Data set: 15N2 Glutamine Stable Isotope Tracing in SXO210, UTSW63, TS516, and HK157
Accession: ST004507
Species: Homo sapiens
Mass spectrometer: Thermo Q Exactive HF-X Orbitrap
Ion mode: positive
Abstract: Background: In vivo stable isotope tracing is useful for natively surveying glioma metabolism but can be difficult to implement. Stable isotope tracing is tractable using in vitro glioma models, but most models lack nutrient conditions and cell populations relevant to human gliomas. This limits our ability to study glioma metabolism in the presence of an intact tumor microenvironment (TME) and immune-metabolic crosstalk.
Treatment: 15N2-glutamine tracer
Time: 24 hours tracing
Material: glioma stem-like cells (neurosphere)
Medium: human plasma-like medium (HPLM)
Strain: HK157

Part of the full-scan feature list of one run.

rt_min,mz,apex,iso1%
7.81,365.105,1.6e5,-
7.81,136.021,1.3e5,-
7.83,506.087,3.3e5,-
7.83,542.067,1.8e5,-
7.83,315.127,1.8e5,-
7.83,188.092,8.4e4,-
7.85,130.043,3.8e5,-
7.85,147.085,2.8e5,-
7.85,130.061,2.5e5,-
7.85,205.129,2.5e5,-
7.85,702.070,2.2e5,-
7.85,402.179,1.8e5,-
7.85,369.019,1.5e5,-
7.85,524.057,1.1e5,-
7.85,428.036,7.8e4,-
7.85,402.128,6.3e4,-
7.87,391.038,3.5e5,-
7.87,337.108,2.2e5,-
7.87,384.992,1.9e5,-
7.87,586.031,1.7e5,-
7.87,559.089,1.6e5,-
7.87,361.182,1.4e5,-
7.87,724.055,1.2e5,-
7.89,167.022,2.2e5,-
7.89,141.113,1.9e5,-
7.89,224.986,6.5e4,-
7.91,253.044,1.4e5,-
7.91,248.999,9.3e4,-
7.91,204.044,9.3e4,-
7.91,84.064,6.4e4,-
7.91,124.039,4.2e4,-
7.93,264.972,1.4e5,-
7.93,126.970,1.0e5,-
7.93,74.097,5.9e4,-
7.95,361.049,1.8e5,-
7.95,345.075,1.5e5,-
7.95,87.044,7.6e4,-
7.95,81.045,7.0e4,-
7.95,398.850,6.0e4,-
7.95,369.121,5.8e4,-
